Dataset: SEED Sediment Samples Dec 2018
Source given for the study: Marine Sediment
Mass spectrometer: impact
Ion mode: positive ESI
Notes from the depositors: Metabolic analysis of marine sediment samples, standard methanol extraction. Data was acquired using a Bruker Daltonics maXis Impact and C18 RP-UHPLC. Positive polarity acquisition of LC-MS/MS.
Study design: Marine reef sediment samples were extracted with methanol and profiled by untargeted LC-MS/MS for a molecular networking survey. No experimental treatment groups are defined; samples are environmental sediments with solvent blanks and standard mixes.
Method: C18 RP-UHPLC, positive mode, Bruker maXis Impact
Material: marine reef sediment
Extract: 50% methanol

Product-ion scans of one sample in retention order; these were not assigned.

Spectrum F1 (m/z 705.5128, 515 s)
[705.5107, 100.0],
[226.9519, 14.7],
[158.9619, 4.4],
[90.9775, 2.8],
[703.4646, 2.3],
[362.8518, 1.6],
[362.9256, 1.5],
[200.9492, 1.4]

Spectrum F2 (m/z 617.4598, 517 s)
[617.4600, 100.0],
[540.0076, 48.5],
[477.9885, 20.7],
[558.0190, 16.5],
[393.9709, 15.4],
[413.9788, 10.8],
[331.9552, 10.0],
[475.9956, 9.2],
[455.9892, 7.7],
[583.8743, 7.5]

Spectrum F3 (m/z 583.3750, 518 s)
[583.3733, 100.0],
[311.2963, 3.0],
[90.9774, 2.8]

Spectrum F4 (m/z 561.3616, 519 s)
[561.3617, 100.0],
[559.5206, 4.4],
[559.1326, 3.0],
[226.9475, 2.8],
[90.9763, 2.7],
[158.9656, 2.6],
[311.2939, 2.0],
[312.2988, 1.7],
[184.8915, 1.3],
[559.3587, 1.3]

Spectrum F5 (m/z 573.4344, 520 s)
[573.4352, 100.0],
[539.3509, 21.2],
[539.8494, 11.5],
[540.3539, 5.9],
[200.9516, 2.9],
[252.8819, 2.3],
[184.8851, 2.0],
[571.3858, 2.0]

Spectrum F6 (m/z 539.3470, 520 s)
[539.3494, 100.0],
[200.9512, 13.5],
[311.2923, 2.4],
[64.9798, 1.5],
[226.9552, 1.4],
[336.9269, 1.4],
[256.2632, 1.3],
[282.2792, 1.3]

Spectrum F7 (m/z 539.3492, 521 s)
[539.3477, 100.0],
[200.9517, 28.4],
[90.9769, 4.7],
[158.9616, 2.9],
[312.3075, 2.9],
[226.9487, 2.6]

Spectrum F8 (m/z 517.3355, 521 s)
[517.3358, 100.0],
[184.8878, 3.8],
[311.2974, 3.0],
[200.9537, 2.0],
[515.3881, 1.9]

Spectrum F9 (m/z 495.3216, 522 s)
[495.3202, 100.0],
[158.9645, 8.9],
[90.9773, 6.7],
[226.9505, 3.3],
[184.8887, 2.2],
[242.8468, 2.2]

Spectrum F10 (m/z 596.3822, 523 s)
[596.3824, 100.0],
[200.9523, 30.1],
[312.3293, 4.8],
[311.2975, 4.4],
[226.9559, 4.1],
[593.3688, 3.8],
[320.8656, 3.7],
[90.9776, 3.2]

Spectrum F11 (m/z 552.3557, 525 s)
[552.3553, 100.0],
[550.6259, 8.0],
[216.9229, 2.2],
[226.9491, 2.0],
[337.3127, 1.2]

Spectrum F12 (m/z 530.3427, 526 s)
[530.3424, 100.0],
[200.9524, 7.8],
[90.9758, 2.0],
[337.3072, 1.7],
[158.9642, 1.2]

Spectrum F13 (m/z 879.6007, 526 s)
[879.6037, 100.0],
[200.9534, 3.7],
[226.9508, 3.3],
[336.9322, 1.6],
[216.9237, 1.6],
[877.5844, 1.3],
[158.9633, 1.1],
[174.9542, 1.0],
[404.9133, 0.9],
[264.9249, 0.8]

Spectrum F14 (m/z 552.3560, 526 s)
[550.6286, 100.0],
[552.3613, 67.7],
[184.8890, 28.7],
[216.9232, 19.5],
[226.9509, 18.7],
[200.9536, 18.1]

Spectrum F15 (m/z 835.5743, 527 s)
[835.5755, 100.0],
[226.9521, 4.1],
[833.5572, 3.5],
[158.9642, 1.3],
[362.9243, 1.0],
[430.9157, 0.8]

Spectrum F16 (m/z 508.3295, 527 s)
[508.3296, 100.0],
[184.8872, 4.2],
[505.3410, 3.8]

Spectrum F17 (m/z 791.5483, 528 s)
[791.5496, 100.0],
[789.5291, 2.2],
[768.8084, 0.5]

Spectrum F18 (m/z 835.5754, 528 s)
[835.5780, 100.0],
[226.9515, 19.8],
[833.5665, 3.4],
[362.9288, 3.0],
[368.8908, 2.8],
[430.9119, 2.6],
[216.9199, 2.4],
[158.9658, 2.3],
[833.0335, 2.3],
[200.9534, 2.1]

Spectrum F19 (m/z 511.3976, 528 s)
[511.3977, 100.0],
[508.3284, 19.7],
[508.8292, 15.8],
[283.2632, 10.0],
[509.3405, 5.4],
[184.8895, 5.1]

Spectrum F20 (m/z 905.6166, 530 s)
[905.6185, 100.0],
[226.9515, 4.1],
[362.9259, 2.2],
[158.9652, 1.8],
[200.9503, 1.7],
[430.9132, 1.1],
[336.9288, 0.7],
[216.9252, 0.7]

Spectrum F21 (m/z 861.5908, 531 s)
[861.5918, 100.0],
[226.9510, 2.7],
[158.9643, 0.9],
[216.9204, 0.9],
[200.9492, 0.7],
[859.5675, 0.7],
[90.9783, 0.6],
[797.5343, 0.6]

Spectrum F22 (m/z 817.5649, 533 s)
[817.5646, 100.0],
[216.9213, 2.3],
[226.9523, 1.9],
[410.8609, 1.7],
[200.9509, 1.7],
[793.8093, 1.1],
[158.9639, 1.1],
[815.5651, 1.0],
[174.9531, 1.0],
[90.9756, 0.9]

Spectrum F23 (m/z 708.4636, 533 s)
[708.4684, 100.0],
[200.9529, 8.7],
[158.9633, 4.3],
[705.4229, 4.1],
[174.9533, 3.8],
[307.2581, 3.3]

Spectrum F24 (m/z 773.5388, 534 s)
[773.5386, 100.0],
[226.9526, 8.0],
[329.2430, 2.8],
[362.9276, 2.4],
[200.9506, 1.9],
[158.9650, 1.8],
[368.8904, 1.4],
[430.9128, 1.3],
[216.9213, 1.2],
[754.4597, 1.2]

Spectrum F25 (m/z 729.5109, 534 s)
[729.5114, 100.0],
[665.4397, 1.1],
[320.8600, 1.0],
[200.9499, 1.0],
[664.9415, 1.0],
[226.9476, 0.9],
[252.8725, 0.8],
[664.4402, 0.8],
[710.4475, 0.7],
[726.1191, 0.6]

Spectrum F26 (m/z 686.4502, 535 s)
[216.9208, 100.0],
[158.9669, 72.2],
[226.9494, 69.4],
[200.9522, 65.0],
[280.8965, 63.9],
[684.4595, 60.6],
[684.9205, 59.4],
[683.4196, 55.6],
[671.1612, 48.4],
[218.9182, 44.4]

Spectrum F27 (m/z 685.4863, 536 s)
[685.4866, 100.0],
[226.9493, 3.1],
[216.9190, 2.7],
[158.9637, 2.3],
[620.4221, 2.0],
[642.4196, 1.1],
[375.1929, 1.1]

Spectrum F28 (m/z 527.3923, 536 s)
[527.3920, 100.0],
[184.8896, 19.8],
[525.2911, 8.8],
[200.9577, 7.5],
[252.8766, 7.1],
[128.9542, 5.1]

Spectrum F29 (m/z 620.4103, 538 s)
[540.0063, 100.0],
[477.9898, 35.1],
[620.4114, 32.9],
[558.0149, 24.9],
[393.9696, 19.8],
[455.9889, 19.1],
[475.9933, 17.2],
[415.9747, 16.2],
[413.9778, 12.6],
[541.0115, 11.6]

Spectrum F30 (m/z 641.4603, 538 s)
[641.4591, 100.0],
[283.2637, 22.2],
[311.2959, 19.9],
[158.9624, 9.8],
[200.9522, 9.7],
[174.9531, 6.9],
[184.8908, 5.7],
[226.9504, 5.5],
[242.8499, 5.3],
[576.8832, 4.7]

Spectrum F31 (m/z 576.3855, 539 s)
[576.3849, 100.0],
[574.3665, 11.5],
[574.8735, 6.0],
[346.7905, 2.6],
[242.8433, 2.4],
[370.7919, 1.8],
[184.8894, 1.7],
[347.7949, 1.7]

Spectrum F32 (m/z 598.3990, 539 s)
[598.3966, 100.0],
[200.9523, 58.2],
[312.3232, 16.9],
[311.2949, 10.0],
[596.5921, 9.6],
[190.9238, 6.7],
[64.9796, 5.7],
[90.9753, 5.2],
[226.9546, 5.2]

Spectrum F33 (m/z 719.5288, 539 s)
[719.5294, 100.0],
[200.9531, 6.7],
[310.9249, 4.4],
[378.9115, 3.0],
[242.9395, 2.8],
[320.8657, 2.0],
[174.9527, 1.9],
[226.9528, 1.9],
[252.8757, 1.9],
[158.9644, 1.7]

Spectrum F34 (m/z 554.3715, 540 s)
[554.3715, 100.0],
[552.3552, 12.7],
[551.6369, 7.2],
[226.9500, 6.6],
[158.9644, 6.4],
[552.8575, 6.2],
[184.8891, 3.9],
[80.9489, 3.8],
[216.9217, 3.0],
[90.9772, 1.7]

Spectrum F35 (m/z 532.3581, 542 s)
[532.3573, 100.0],
[200.9515, 13.0],
[530.3397, 13.0],
[158.9646, 9.1],
[226.9512, 5.1],
[190.9225, 4.7],
[90.9756, 4.1],
[256.2590, 3.2],
[252.8764, 2.7]

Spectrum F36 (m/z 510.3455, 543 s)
[510.3448, 100.0],
[256.2649, 61.1],
[283.2626, 52.7],
[257.2692, 10.7],
[284.2680, 10.3],
[228.2329, 4.7],
[274.2679, 3.1],
[184.8895, 2.9],
[88.0788, 2.4],
[216.9215, 2.2]

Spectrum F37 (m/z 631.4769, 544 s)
[631.4767, 100.0],
[226.9534, 19.6],
[158.9621, 10.3],
[90.9769, 5.9],
[200.9536, 4.6],
[232.9172, 4.6],
[362.8515, 4.4],
[628.8988, 3.8],
[362.9248, 3.7]

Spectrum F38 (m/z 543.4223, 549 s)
[543.4230, 100.0],
[200.9512, 23.3],
[226.8766, 3.1],
[540.5345, 3.1],
[158.9628, 3.0],
[216.9194, 2.8],
[311.2949, 2.7],
[541.5311, 2.5],
[184.8863, 2.3],
[252.8734, 1.6]

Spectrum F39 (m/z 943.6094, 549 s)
[943.6104, 100.0],
[226.9498, 39.3],
[200.9522, 15.6],
[158.9641, 14.3],
[877.5862, 8.4],
[336.9300, 7.8],
[878.5789, 6.1],
[362.9297, 6.0],
[794.4980, 5.6],
[216.9250, 4.4]

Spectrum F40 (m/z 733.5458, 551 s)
[733.5424, 100.0],
[226.9524, 14.6],
[730.9830, 12.0],
[730.4748, 8.8],
[200.9538, 7.8],
[731.4733, 5.8],
[158.9632, 5.7],
[336.9268, 5.7],
[216.9198, 4.1],
[326.8996, 3.5]

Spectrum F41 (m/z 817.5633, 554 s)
[817.5645, 100.0],
[226.9516, 6.2],
[200.9544, 2.8],
[216.9241, 2.1],
[158.9630, 1.5],
[352.8002, 1.5],
[218.9229, 1.1],
[420.8921, 1.0],
[352.9071, 0.9],
[404.9149, 0.9]

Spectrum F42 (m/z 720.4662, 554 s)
[720.4617, 100.0],
[718.7847, 21.3],
[226.9527, 10.1],
[200.9534, 10.0],
[252.8772, 9.2],
[378.9153, 8.8],
[174.9515, 8.4],
[310.9260, 7.5],
[320.8610, 5.9],
[227.1977, 5.4]

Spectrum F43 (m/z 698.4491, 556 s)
[698.4515, 100.0],
[226.9519, 29.5],
[158.9626, 9.5],
[200.9526, 6.8],
[90.9785, 5.4],
[218.9190, 4.7],
[362.8511, 4.6],
[664.4343, 4.5],
[675.4329, 4.3],
[294.8688, 3.8]

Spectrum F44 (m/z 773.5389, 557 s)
[773.5386, 100.0],
[226.9511, 17.5],
[158.9630, 5.2],
[200.9513, 4.7],
[90.9777, 3.4],
[362.9247, 2.7],
[362.8505, 1.9],
[232.9122, 1.7],
[336.9337, 1.7],
[294.9399, 1.7]

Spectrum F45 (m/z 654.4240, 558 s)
[654.4238, 100.0],
[226.9519, 3.2],
[184.8869, 3.1],
[216.9209, 2.3],
[200.9532, 2.2],
[174.9549, 1.8],
[227.2013, 1.5],
[252.8821, 1.2],
[242.8468, 0.8],
[312.8369, 0.8]

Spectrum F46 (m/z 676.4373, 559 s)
[200.9516, 100.0],
[336.9260, 21.2],
[674.7606, 13.0],
[676.4396, 10.0],
[158.9631, 7.5],
[226.9516, 7.1],
[90.9751, 5.2],
[404.9127, 4.6],
[216.9245, 4.5]

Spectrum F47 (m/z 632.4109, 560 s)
[632.4104, 100.0],
[227.2008, 3.0],
[226.9501, 2.7],
[158.9644, 2.5],
[294.8654, 1.6],
[362.8519, 1.4],
[226.8787, 1.1],
[90.9763, 1.0],
[612.3909, 1.0],
[630.7338, 1.0]

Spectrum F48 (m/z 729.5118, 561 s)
[729.5096, 100.0],
[320.8627, 76.9],
[226.9501, 45.5],
[158.9646, 37.6],
[727.9619, 34.5],
[388.8505, 32.6],
[252.8756, 32.5],
[456.8395, 29.0],
[727.4711, 21.7],
[698.4453, 17.0]

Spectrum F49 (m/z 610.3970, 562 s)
[610.3970, 100.0],
[200.9521, 9.3],
[227.2008, 1.3],
[336.9279, 1.0]

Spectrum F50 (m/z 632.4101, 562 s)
[632.4104, 100.0],
[226.9515, 60.0],
[158.9655, 29.4],
[362.8519, 13.0],
[226.8759, 10.3],
[294.8608, 10.1],
[90.9766, 8.6],
[362.9180, 6.9],
[294.9380, 6.2],
[430.8443, 4.6]

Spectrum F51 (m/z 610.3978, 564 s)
[610.3969, 100.0],
[200.9516, 28.7],
[336.9256, 4.8],
[158.9631, 2.0],
[227.2020, 1.3],
[404.9162, 1.0],
[226.9501, 1.0],
[216.9223, 1.0],
[201.9542, 0.9],
[90.9775, 0.8]

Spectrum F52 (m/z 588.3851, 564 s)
[588.3839, 100.0],
[227.2010, 1.4],
[184.8886, 0.6]

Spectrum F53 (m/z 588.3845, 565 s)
[588.3840, 100.0],
[227.2018, 1.2],
[252.8759, 1.0],
[200.9499, 0.6],
[184.8877, 0.5]

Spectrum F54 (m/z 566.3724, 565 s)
[566.3706, 100.0],
[226.9512, 5.6],
[158.9643, 2.7],
[227.2001, 1.0],
[90.9764, 0.8]

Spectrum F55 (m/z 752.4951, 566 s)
[752.4952, 100.0],
[603.3733, 16.7],
[226.9528, 14.8],
[603.8718, 13.8],
[216.9238, 7.9],
[604.3810, 4.7],
[158.9650, 4.2],
[218.9169, 3.1],
[200.9533, 2.8],
[410.8579, 2.8]

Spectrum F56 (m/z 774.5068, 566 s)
[774.5128, 100.0],
[226.9513, 54.4],
[200.9514, 29.0],
[158.9626, 13.9],
[336.9234, 9.3],
[362.9229, 8.9],
[625.3839, 8.1],
[771.5054, 8.1],
[378.9154, 7.9],
[90.9772, 6.3]

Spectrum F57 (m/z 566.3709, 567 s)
[566.3707, 100.0],
[226.9518, 2.2],
[158.9644, 1.9],
[227.2002, 1.0],
[90.9773, 1.0]

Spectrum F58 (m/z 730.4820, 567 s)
[730.4823, 100.0],
[581.3530, 18.9],
[320.8648, 17.4],
[226.9517, 13.0],
[252.8770, 9.7],
[581.8557, 8.9],
[200.9505, 6.6],
[158.9618, 6.6],
[582.3644, 6.5],
[456.8325, 6.1]

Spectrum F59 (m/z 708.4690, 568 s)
[708.4702, 100.0],
[559.3447, 21.1],
[559.8422, 13.1],
[200.9518, 8.2],
[560.3461, 6.8],
[226.9502, 3.4],
[310.9311, 2.4],
[216.9275, 2.3],
[336.9281, 2.3],
[252.8839, 1.8]

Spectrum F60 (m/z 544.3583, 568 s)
[544.3577, 100.0],
[200.9523, 1.1],
[216.9217, 0.7],
[184.8876, 0.6],
[227.1997, 0.6]

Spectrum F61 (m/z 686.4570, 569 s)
[686.4554, 100.0],
[537.3338, 20.9],
[226.9523, 11.7],
[537.8296, 10.9],
[216.9206, 10.3],
[158.9632, 4.8],
[218.9211, 4.3],
[90.9788, 3.3],
[310.9301, 3.0],
[200.9515, 3.0]

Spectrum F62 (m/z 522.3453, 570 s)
[522.3445, 100.0],
[184.8892, 3.8],
[252.8749, 3.2],
[227.2011, 1.6],
[320.8665, 1.0],
[216.9237, 0.7],
[226.9516, 0.7],
[185.8869, 0.6],
[90.9765, 0.5]

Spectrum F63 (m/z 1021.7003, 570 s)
[1021.7007, 100.0],
[226.9519, 0.6]

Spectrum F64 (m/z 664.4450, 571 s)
[664.4426, 100.0],
[200.9528, 38.5],
[226.9504, 30.2],
[158.9646, 11.8],
[311.2981, 8.1],
[515.3203, 7.9],
[190.9241, 7.2],
[252.8764, 6.7],
[253.8745, 6.3],
[258.9091, 6.1]

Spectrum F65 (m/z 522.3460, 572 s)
[522.3426, 100.0],
[184.8885, 36.1],
[252.8785, 19.8],
[90.9765, 16.3],
[158.9628, 7.6],
[185.8917, 4.6],
[226.9483, 4.2],
[253.8798, 4.1]

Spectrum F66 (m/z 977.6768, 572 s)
[977.6750, 100.0],
[226.9518, 0.8]

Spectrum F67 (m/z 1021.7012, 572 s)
[1021.7016, 100.0],
[226.9524, 9.9],
[158.9650, 3.4],
[216.9241, 2.4],
[294.9399, 2.4],
[200.9517, 1.9],
[488.8884, 1.5],
[378.9156, 1.4],
[336.9307, 1.3],
[310.9264, 1.3]

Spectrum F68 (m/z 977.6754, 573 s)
[977.6757, 100.0],
[226.9523, 0.9]

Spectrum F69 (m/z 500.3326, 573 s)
[158.9637, 100.0],
[500.3312, 73.6],
[226.9515, 70.5],
[90.9768, 57.5],
[184.8889, 32.5],
[252.8750, 25.3],
[320.8614, 9.9],
[185.8901, 3.9]

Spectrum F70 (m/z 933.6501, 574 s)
[933.6487, 100.0]

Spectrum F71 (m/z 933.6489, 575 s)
[933.6490, 100.0]

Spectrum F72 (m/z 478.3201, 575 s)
[80.9468, 100.0],
[90.9775, 80.7],
[476.3219, 78.6],
[475.3215, 58.6]

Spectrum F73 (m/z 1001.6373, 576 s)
[933.6499, 100.0],
[934.6536, 48.6],
[226.9523, 38.5],
[998.7192, 34.6],
[997.7118, 33.4],
[999.7219, 16.7],
[935.6511, 16.3],
[1001.6444, 11.4],
[336.9278, 8.5],
[592.8152, 7.6]

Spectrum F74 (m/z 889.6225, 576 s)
[889.6229, 100.0]

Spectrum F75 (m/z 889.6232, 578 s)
[889.6227, 100.0]

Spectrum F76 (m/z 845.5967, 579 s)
[845.5972, 100.0]

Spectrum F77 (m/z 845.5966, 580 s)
[845.5970, 100.0]

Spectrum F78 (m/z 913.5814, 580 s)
[845.5978, 100.0],
[846.6020, 41.7],
[226.9526, 17.0],
[847.6024, 13.7],
[200.9524, 9.3],
[910.6732, 7.0],
[158.9653, 5.0],
[336.9261, 4.2],
[909.6591, 3.9],
[378.9159, 3.6]

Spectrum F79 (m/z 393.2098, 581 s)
[393.2097, 100.0],
[90.9769, 12.9],
[226.9534, 8.8],
[158.9668, 6.3],
[391.2001, 4.1]

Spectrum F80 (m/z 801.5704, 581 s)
[801.5704, 100.0]

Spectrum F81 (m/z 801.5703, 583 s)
[801.5699, 100.0],
[226.9506, 0.5]

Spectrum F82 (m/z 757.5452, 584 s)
[757.5443, 100.0]

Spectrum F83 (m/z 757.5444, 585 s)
[757.5446, 100.0]

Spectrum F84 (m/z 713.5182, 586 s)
[713.5176, 100.0]

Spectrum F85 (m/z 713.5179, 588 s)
[713.5178, 100.0]

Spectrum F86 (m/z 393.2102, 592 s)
[393.2093, 100.0],
[90.9767, 11.2],
[226.9521, 6.7],
[391.2009, 6.0],
[158.9630, 4.6]

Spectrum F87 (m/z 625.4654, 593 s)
[625.4650, 100.0],
[622.0280, 32.3],
[623.0312, 7.6],
[540.0035, 3.9],
[477.9895, 1.8],
[558.0200, 1.7],
[226.9524, 1.6],
[158.9642, 1.2],
[475.9960, 0.9],
[393.9744, 0.8]

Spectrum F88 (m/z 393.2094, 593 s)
[393.2108, 100.0],
[90.9778, 12.4],
[158.9652, 10.7],
[391.1941, 4.5],
[226.9527, 4.2]

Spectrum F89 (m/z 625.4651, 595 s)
[625.4651, 100.0],
[622.0291, 94.3],
[623.0327, 21.2],
[540.0059, 11.3],
[477.9888, 5.1],
[226.9513, 4.2],
[558.0172, 4.1],
[393.9707, 3.2],
[216.9231, 3.2],
[158.9647, 3.0]

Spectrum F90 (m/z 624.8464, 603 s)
[622.0294, 100.0],
[623.0339, 15.0],
[540.0061, 12.4],
[226.9517, 6.0],
[477.9925, 3.7],
[558.0164, 3.2],
[393.9728, 3.1],
[216.9230, 2.1],
[415.9730, 2.1],
[158.9634, 2.0]

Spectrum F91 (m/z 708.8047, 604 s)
[200.9524, 100.0],
[336.9256, 40.1],
[226.9525, 36.4],
[707.1696, 27.6],
[216.9231, 15.9],
[232.9124, 12.9],
[242.9389, 12.3],
[90.9777, 10.8],
[378.9146, 10.7],
[158.9626, 8.7]

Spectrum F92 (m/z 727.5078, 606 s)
[727.5103, 100.0],
[226.9511, 75.4],
[216.9248, 30.3],
[320.8638, 27.4],
[200.9518, 25.4],
[685.4409, 22.6],
[252.8756, 20.7],
[158.9657, 15.7],
[218.9202, 14.9],
[352.8992, 13.3]

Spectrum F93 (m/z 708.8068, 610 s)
[200.9519, 100.0],
[226.9523, 28.1],
[336.9299, 27.0],
[707.1645, 22.7],
[158.9637, 19.7],
[368.8866, 15.1],
[689.7646, 11.1],
[216.9250, 10.0],
[378.9142, 9.1],
[690.1037, 9.1]

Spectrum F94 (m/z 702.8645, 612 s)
[226.9518, 100.0],
[158.9638, 26.9],
[362.9278, 10.8],
[200.9508, 9.0],
[430.9128, 7.5],
[227.9554, 7.3],
[90.9776, 6.7],
[294.9377, 5.9],
[216.9210, 3.8],
[310.9272, 2.6]

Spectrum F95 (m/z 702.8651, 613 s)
[226.9511, 100.0],
[158.9649, 24.3],
[362.9265, 14.0],
[200.9510, 13.7],
[294.9370, 5.8],
[90.9765, 5.3],
[430.9161, 4.6],
[216.9202, 3.9],
[227.9571, 3.8],
[699.4890, 2.0]

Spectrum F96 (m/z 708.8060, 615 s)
[200.9520, 100.0],
[226.9513, 33.3],
[158.9648, 17.3],
[336.9255, 16.7],
[174.9510, 13.6],
[216.9208, 13.3],
[707.1793, 9.7],
[232.9102, 8.0],
[310.9293, 7.0],
[404.9211, 6.6]

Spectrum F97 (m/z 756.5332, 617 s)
[226.9513, 100.0],
[756.5284, 69.8],
[216.9230, 57.6],
[352.8987, 31.3],
[158.9645, 20.1],
[420.8794, 15.5],
[336.9288, 14.0],
[200.9512, 12.8],
[90.9788, 9.7],
[362.9268, 8.3]

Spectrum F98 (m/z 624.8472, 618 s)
[622.0290, 100.0],
[623.0320, 15.5],
[226.9516, 10.6],
[540.0059, 10.4],
[158.9648, 5.1],
[216.9229, 4.6],
[477.9899, 3.9],
[558.0139, 3.0],
[455.9876, 2.5],
[475.9967, 2.2]

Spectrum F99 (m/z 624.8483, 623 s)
[622.0290, 100.0],
[623.0311, 16.0],
[540.0070, 12.8],
[226.9513, 10.6],
[216.9232, 6.8],
[477.9917, 4.6],
[158.9639, 4.1],
[558.0159, 3.5],
[90.9773, 3.1],
[455.9897, 2.3]

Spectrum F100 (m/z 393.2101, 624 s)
[393.2088, 100.0],
[158.9651, 10.0],
[90.9766, 6.9],
[226.9531, 5.5],
[132.9873, 4.4],
[391.3245, 3.1]
